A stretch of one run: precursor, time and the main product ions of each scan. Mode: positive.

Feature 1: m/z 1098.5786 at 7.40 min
419.1202(12)|419.9989(2)|569.2108(12)|703.3240(100)|853.4218(8)|945.6870(2)|947.1013(4)|986.7186(12)|987.4614(90).

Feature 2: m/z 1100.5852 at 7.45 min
286.2155(2)|419.3729(8)|420.3154(6)|547.4142(2)|560.5504(16)|569.4083(6)|570.3760(10)|571.4225(5)|703.6243(26)|704.4183(62)|705.3738(71)|813.2712(2)|818.4836(2)|855.1933(9)|948.4682(4)|949.6566(5)|987.8884(6)|988.5151(25)|989.6176(100)|1026.4425(2)|1040.5153(3)|1057.8085(2)|1072.2147(3)|1100.6006(18).

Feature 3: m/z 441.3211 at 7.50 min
133.0531(6)|209.0940(4)|291.2140(7)|293.1413(2)|315.1194(100)|335.0975(5)|380.2261(2)|383.4199(3)|405.3993(3)|423.4073(11)|424.3677(4)|432.3254(3).

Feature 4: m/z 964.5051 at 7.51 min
271.1608(17)|299.2477(15)|569.1993(34)|604.4243(32)|638.6027(12)|648.5716(16)|703.4449(68)|704.4336(12)|705.3895(27)|724.2712(17)|729.5985(18)|741.5194(30)|778.5327(18)|806.5503(11)|809.5081(25)|817.0872(29)|853.5228(100)|860.2202(22)|861.7201(10)|873.3525(15)|879.4263(27)|904.4420(71)|906.4366(36)|921.6073(28)|928.3939(26)|932.0416(34)|947.0022(19)|947.7122(48).

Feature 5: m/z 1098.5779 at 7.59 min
265.1244(5)|419.2156(16)|447.3727(6)|515.3411(10)|546.1945(9)|581.4437(5)|609.3041(21)|664.5109(8)|685.4037(9)|702.1103(11)|703.3635(100)|838.7659(5)|869.3543(14)|899.3479(6)|946.9052(12)|986.6840(21)|987.5667(74)|993.8301(5)|1004.5661(13)|1016.3537(11)|1017.7167(12)|1030.6940(6)|1062.2974(7)|1065.5023(14)|1069.5986(9)|1078.2498(8)|1081.2817(48)|1089.4342(42).

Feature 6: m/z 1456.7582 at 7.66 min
511.2611(1)|844.6116(9)|1133.6689(4)|1170.9921(13)|1210.9510(6)|1228.6445(1)|1382.7332(8)|1406.9094(5)|1426.8636(2)|1438.8175(7)|1456.7441(100).

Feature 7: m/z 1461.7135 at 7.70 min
1461.9607(100).

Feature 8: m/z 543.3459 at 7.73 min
99.8711(5)|124.1236(5)|133.0876(18)|202.8722(5)|215.1290(91)|216.1337(16)|235.8734(6)|271.8520(6)|283.2086(6)|283.2654(100)|284.2675(33)|323.9651(9)|332.2547(6)|437.2288(7).

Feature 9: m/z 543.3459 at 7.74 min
133.0571(2)|215.0886(40)|216.1972(7)|221.1368(4)|251.7149(2)|260.1788(3)|283.2757(100)|284.3273(23)|285.2697(2)|305.7391(2)|328.2299(3)|399.9818(2)|405.3441(16)|412.2915(2)|428.2614(8)|436.7449(14)|482.3891(3)|485.3573(5)|491.7175(2)|495.5274(2)|500.2826(2)|525.4361(16)|526.2957(8)|534.8201(28)|535.5272(3).

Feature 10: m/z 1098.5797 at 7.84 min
265.1331(4)|285.1840(13)|325.2231(10)|390.0858(5)|417.2881(5)|417.9859(7)|419.1688(97)|459.4680(4)|518.0367(5)|536.6420(8)|569.1795(37)|609.2943(100)|702.0447(13)|703.2830(69)|792.7135(6)|811.3591(7)|852.5562(9)|853.4727(24)|945.3271(6)|952.3791(8)|959.6168(4)|985.6205(17)|986.7869(21)|987.4974(32)|1037.8203(4)|1039.6575(10)|1040.5463(19)|1090.0637(7).

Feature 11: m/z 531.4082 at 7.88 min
104.1076(46)|105.1109(13)|167.9808(2)|184.0744(100)|185.0781(27)|186.0789(10)|512.3951(12)|513.3983(4)|531.4017(24).

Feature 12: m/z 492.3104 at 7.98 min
146.9826(21)|176.9935(1)|346.3350(12)|368.3160(1)|448.2838(3)|492.3102(100).

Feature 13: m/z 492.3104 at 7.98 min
146.9199(100)|345.3398(6)|346.3546(98)|367.2915(3)|368.2948(30)|369.3499(2)|431.2594(5)|434.3887(3)|447.4291(4)|448.2885(41)|474.3586(8)|475.4745(3).

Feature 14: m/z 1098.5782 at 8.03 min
285.0562(7)|419.2608(14)|569.2776(99)|570.0782(4)|609.1740(6)|703.3197(100)|703.9523(3)|810.1976(3)|812.2678(6)|813.2263(16)|852.6279(5)|853.4279(66)|854.0497(5)|946.9222(3)|986.3336(2)|987.5287(2).

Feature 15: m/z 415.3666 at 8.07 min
295.2310(3)|325.3491(2)|355.3484(6)|357.3451(100)|397.3805(15)|398.4205(18).

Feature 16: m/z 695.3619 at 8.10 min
184.1164(100)|266.1815(16)|333.6822(16)|340.3801(21)|345.3668(13)|359.2503(15)|379.2461(15)|390.6772(38)|438.3544(19)|441.4939(14)|505.5468(20)|531.3256(36)|551.6086(27)|561.5062(14)|571.4948(21)|590.4265(14)|613.3187(67)|635.6098(31)|637.4462(56)|648.3374(18)|651.7706(25)|659.5104(36)|661.9113(54)|663.2740(16)|664.4291(15)|670.8510(14)|676.6061(27)|677.5419(76).

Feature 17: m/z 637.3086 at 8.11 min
525.1927(12)|581.0994(79)|581.7791(100).

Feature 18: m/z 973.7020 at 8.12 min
346.3078(14)|469.3024(19)|486.4442(6)|487.3200(100)|912.6076(5).

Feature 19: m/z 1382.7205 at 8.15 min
734.4271(29)|873.6343(49)|1034.4874(17)|1039.7958(29)|1089.6682(100)|1090.3489(31)|1338.7869(44).

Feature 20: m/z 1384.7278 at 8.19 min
900.9554(19)|1027.5181(7)|1160.8101(47)|1332.9175(100).

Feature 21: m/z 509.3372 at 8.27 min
184.0090(3)|448.2978(100)|449.1703(3)|466.3013(98)|491.3539(20).

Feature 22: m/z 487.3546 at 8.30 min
155.0114(3)|199.2191(2)|211.2182(3)|216.0643(4)|272.2978(3)|315.3406(6)|346.3354(100).

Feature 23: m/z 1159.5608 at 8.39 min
1159.7087(100).

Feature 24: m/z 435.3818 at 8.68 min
105.1451(12)|116.9952(9)|123.0463(7)|133.0352(13)|154.0978(6)|185.1100(7)|205.1048(11)|207.1721(6)|239.2145(13)|252.8298(7)|255.2750(6)|261.1670(11)|274.1907(9)|310.1967(8)|320.9631(8)|330.2700(10)|353.2738(10)|355.3352(16)|361.2271(12)|375.2664(7)|377.2076(16)|378.2668(10)|391.0544(6)|394.8809(7)|407.4133(12)|417.2861(100)|418.3997(20)|423.7104(14).

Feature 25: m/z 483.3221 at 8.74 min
104.0970(6)|123.1390(11)|171.1053(14)|186.1953(5)|200.1668(5)|209.2112(6)|227.1611(66)|228.2470(7)|239.2860(20)|253.2593(10)|310.3765(19)|367.2276(9)|387.3903(9)|401.2814(27)|413.4312(5)|415.2273(12)|422.2943(34)|423.2826(60)|424.3050(9)|425.3524(21)|439.3474(6)|440.3503(5)|441.3418(6)|451.5300(7)|464.4150(19)|465.3724(83)|466.4925(100)|467.2838(6).

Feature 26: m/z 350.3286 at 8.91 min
143.1556(5)|144.1290(4)|171.0589(73)|218.0978(73)|333.2763(100).

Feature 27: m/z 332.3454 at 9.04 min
71.0931(9)|90.9794(13)|106.0752(100)|107.1409(25)|119.0118(44)|133.1614(87)|147.1263(67)|161.1202(89)|163.9981(9)|214.1654(18)|216.0212(13)|220.2775(14)|249.0778(64)|256.2841(19)|261.2380(39)|263.1457(6)|271.8233(77)|274.1988(38)|275.2085(31)|301.3554(7)|302.0709(9)|304.0905(19)|315.3431(16).

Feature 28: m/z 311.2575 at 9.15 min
268.2651(1)|282.2812(1)|311.2580(100).

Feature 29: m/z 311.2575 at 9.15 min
79.0954(2)|84.0202(5)|95.1049(7)|109.1503(9)|126.9739(4)|141.1606(4)|175.1901(3)|179.2135(4)|181.1223(3)|191.2032(6)|193.2050(3)|200.1822(3)|205.2625(3)|221.1898(7)|223.1848(3)|253.0777(3)|255.1984(2)|268.3365(100)|277.1218(3)|281.0931(8)|293.2856(71).

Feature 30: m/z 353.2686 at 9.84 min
96.9977(1)|123.1181(1)|152.1481(1)|156.0054(1)|173.8526(1)|175.0453(1)|254.8292(1)|262.2686(1)|262.3061(1)|273.7646(1)|353.2683(100).

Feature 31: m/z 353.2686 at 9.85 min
109.1357(25)|129.0344(16)|137.1775(10)|149.1648(25)|179.1716(24)|181.1586(21)|183.2381(16)|191.1888(24)|193.2097(21)|195.1689(17)|208.1053(11)|210.9951(15)|219.1581(12)|233.2801(23)|237.1659(11)|239.2072(20)|243.2738(12)|247.2917(19)|265.2202(11)|279.3142(28)|281.3031(38)|293.1512(26)|305.6689(15)|309.2373(28)|318.2233(10)|325.3464(12)|335.1441(100)|336.3792(62).

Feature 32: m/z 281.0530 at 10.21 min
95.1082(16)|123.1566(23)|139.1238(20)|147.0292(21)|154.0503(15)|154.9921(5)|156.9700(3)|167.1460(7)|183.1625(5)|195.1109(10)|197.1345(4)|207.0488(5)|219.2041(6)|220.2509(7)|221.2336(13)|222.2573(10)|225.1392(7)|235.2608(6)|250.2300(8)|263.2557(100).

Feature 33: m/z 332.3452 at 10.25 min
87.1175(9)|102.1243(19)|106.1411(100)|119.1313(66)|133.1317(30)|146.0847(14)|147.0695(89)|192.9249(13)|196.2097(13)|199.1569(19)|215.1472(20)|249.1205(45)|250.1061(10)|256.1230(12)|262.1212(9)|272.2591(55)|275.2081(15)|288.2848(13)|294.0860(19)|296.1538(20)|297.2440(29).

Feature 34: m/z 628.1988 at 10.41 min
202.2571(9)|223.0442(15)|264.1981(13)|341.3596(12)|352.2788(15)|371.0449(90)|415.2133(22)|423.2090(9)|428.9497(23)|437.2620(12)|445.0967(13)|449.2350(20)|498.4981(10)|510.3785(100)|516.3320(11)|546.1769(13)|553.1925(10)|555.4616(14)|566.2581(31)|567.2616(16)|568.4736(32)|569.3151(35)|570.4266(11)|592.3937(14)|593.2949(34)|609.3542(33)|610.4855(51)|611.5402(97).

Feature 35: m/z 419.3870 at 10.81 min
99.9950(16)|119.8336(14)|135.0815(100)|135.1420(14)|163.8459(15)|191.9035(14)|228.1860(17)|234.7863(15)|344.2588(14)|391.4612(17).

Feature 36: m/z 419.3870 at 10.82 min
97.0801(11)|106.9858(14)|122.9924(12)|135.1529(100)|148.9989(10)|195.0800(12)|197.1032(15)|233.2001(14)|239.1281(14)|255.0170(12)|265.2495(13)|266.2169(9)|268.8606(17)|271.0281(10)|275.2285(49)|285.2436(30)|287.2497(33)|293.2277(43)|313.2570(18)|319.1561(12)|339.1849(10)|343.3351(18)|359.0417(11)|361.3985(11)|383.2873(23)|400.3012(9)|401.2697(69)|402.3704(27).

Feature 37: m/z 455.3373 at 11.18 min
137.0942(14)|198.8665(9)|225.1496(9)|240.2531(10)|241.0326(13)|256.1458(14)|261.0587(9)|297.2351(12)|301.2076(11)|315.2408(27)|318.0758(22)|320.9472(19)|329.3678(30)|339.1178(10)|353.3895(15)|365.4421(10)|367.3194(11)|370.7483(41)|373.0903(10)|375.3687(15)|381.3182(16)|395.2874(19)|396.4320(14)|397.2990(43)|411.2115(18)|419.2940(11)|437.2944(100)|438.4787(50).

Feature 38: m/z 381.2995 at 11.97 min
286.2707(1)|310.7197(1)|323.9708(1)|381.3044(100).

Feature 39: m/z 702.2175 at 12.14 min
281.1167(17)|297.0909(30)|309.1964(32)|311.1234(21)|325.3492(13)|334.2751(12)|351.1600(50)|371.0087(21)|390.3277(47)|403.3112(27)|429.0599(79)|430.1880(25)|443.5166(20)|445.0508(66)|458.2482(18)|465.5303(12)|526.4279(18)|532.3899(15)|548.8959(18)|561.4612(27)|603.5667(18)|617.2270(31)|642.2982(57)|643.5010(56)|665.7318(45)|667.4628(19)|670.4970(30)|685.3476(100).

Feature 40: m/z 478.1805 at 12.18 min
167.0754(3)|178.1289(7)|189.1662(6)|214.0701(17)|225.1490(3)|238.2100(7)|240.2320(12)|252.1830(5)|256.1450(15)|297.1458(18)|334.0874(5)|371.0405(100)|374.6637(4)|389.2593(5)|393.3648(61)|396.2499(11)|404.2867(3)|407.4985(4)|408.2713(6)|417.4351(6)|419.1842(20)|420.2498(44)|435.2431(3)|442.3361(5)|444.3630(2)|459.2952(22)|460.3943(69)|461.3047(25).

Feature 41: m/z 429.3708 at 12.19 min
129.0007(4)|191.0978(4)|195.1236(3)|203.1667(4)|219.2652(4)|239.1370(6)|241.2478(5)|279.0435(6)|289.0088(8)|297.1853(8)|311.3360(3)|313.2595(8)|318.9286(11)|320.3561(5)|326.3414(4)|340.9443(100)|342.1189(26)|344.2463(3)|371.2224(21)|387.2361(5)|393.2893(9)|397.3581(5)|399.3564(4)|410.1815(5)|411.3222(22)|412.2686(19)|420.3113(3)|420.9216(6).

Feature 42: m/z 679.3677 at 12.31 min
175.1395(2)|177.1331(3)|265.2092(3)|291.2530(3)|292.1709(4)|318.3149(3)|336.3512(5)|343.0412(3)|354.3729(3)|480.4631(2)|491.1561(3)|536.4426(2)|563.3141(2)|574.6387(3)|595.1968(2)|597.1335(6)|617.6386(4)|619.3373(4)|623.4987(3)|660.4965(6)|661.5408(84)|662.4854(100).

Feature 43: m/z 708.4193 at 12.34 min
184.1433(23)|367.1312(12)|395.2070(10)|460.3995(24)|481.1887(10)|487.5148(15)|508.5063(20)|536.3734(16)|547.2394(14)|561.7709(13)|565.3210(10)|576.2720(15)|584.4749(11)|588.7178(16)|604.6573(19)|608.3567(10)|610.8339(13)|621.3633(100)|623.9422(12)|632.4788(12)|648.1852(8)|650.5481(16)|661.8469(13)|664.6684(16)|676.6161(14)|690.4716(31)|691.4623(62)|698.7706(9).

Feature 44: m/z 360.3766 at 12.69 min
97.9481(7)|107.1140(4)|164.1519(3)|166.1136(8)|206.1168(3)|207.1302(11)|241.0273(10)|248.1322(9)|274.9466(9)|278.1571(4)|279.0606(3)|286.0673(7)|300.1180(11)|301.7272(5)|315.9950(8)|341.3806(100)|342.3423(63)|343.2504(14).

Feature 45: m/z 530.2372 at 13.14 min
184.0742(49)|203.2583(8)|251.2252(16)|252.9266(15)|255.2990(7)|292.2707(17)|295.1777(11)|320.3481(8)|341.2227(9)|363.3033(11)|371.7417(7)|383.4137(14)|404.3193(10)|443.4784(14)|444.8928(28)|447.3058(15)|454.4123(8)|467.1451(15)|471.3803(17)|472.6760(22)|473.3627(24)|486.5009(13)|493.3698(8)|498.4933(22)|503.2363(7)|511.5158(100)|512.6205(78)|513.5805(30).

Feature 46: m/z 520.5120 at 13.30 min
228.2447(6)|264.2637(10)|280.2388(2)|282.3235(3)|292.3645(5)|310.3507(9)|356.7103(2)|488.2202(3)|489.4169(2)|502.5448(100)|503.5550(48)|511.4201(4).

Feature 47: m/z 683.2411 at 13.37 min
196.9931(22)|269.1288(77)|311.2572(30)|365.2361(26)|407.2814(17)|420.5001(18)|433.2416(16)|483.2064(19)|493.3336(17)|520.7541(34)|521.8513(47)|530.6412(20)|533.3106(28)|539.5628(18)|563.8468(25)|571.2827(37)|585.5380(25)|595.4291(27)|600.4348(33)|601.3987(54)|609.4034(32)|622.5912(37)|625.4576(100)|638.1056(19)|639.4485(37)|664.6534(67)|665.5936(32)|666.4476(23).

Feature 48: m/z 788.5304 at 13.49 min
612.5472(2)|632.6223(1)|726.5031(3)|770.5104(56)|771.5244(21)|788.5190(100).

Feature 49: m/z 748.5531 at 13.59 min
184.0059(89)|325.8460(2)|410.2632(6)|476.3047(35)|480.2955(3)|494.2854(85)|504.4127(47)|522.3353(100)|522.9816(4)|549.6615(2)|569.5470(11)|570.6495(22)|571.6024(20)|572.6099(24)|600.4533(2)|607.6185(8)|628.5233(3)|666.1278(4)|688.4349(3)|689.4653(4)|705.2863(2)|729.7615(2)|730.5433(31).

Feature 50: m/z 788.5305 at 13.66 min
612.4440(3)|632.5314(3)|726.5120(5)|727.5309(3)|728.5827(2)|770.5392(100)|771.5399(44).

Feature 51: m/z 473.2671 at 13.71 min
127.0887(9)|137.1131(12)|191.2462(13)|299.1653(12)|313.2742(13)|343.3103(14)|357.3233(21)|360.2914(14)|361.3991(14)|365.4317(8)|372.4081(11)|380.2867(7)|385.3446(19)|388.1018(7)|403.2875(9)|404.6832(24)|405.3079(9)|413.1458(21)|414.4402(9)|415.4320(30)|417.2402(47)|425.4893(7)|428.3752(10)|441.2370(7)|442.3491(24)|446.3485(6)|455.5504(100)|456.4521(57).

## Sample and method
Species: Homo sapiens
Acquired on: LTQ Orbitrap Velos
Study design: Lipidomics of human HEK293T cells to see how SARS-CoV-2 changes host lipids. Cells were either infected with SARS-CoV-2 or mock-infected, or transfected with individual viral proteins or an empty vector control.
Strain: HEK293T
Material: cells
Treatment: viral protein NSP7 plasmid
Time: 48 h
Dataset: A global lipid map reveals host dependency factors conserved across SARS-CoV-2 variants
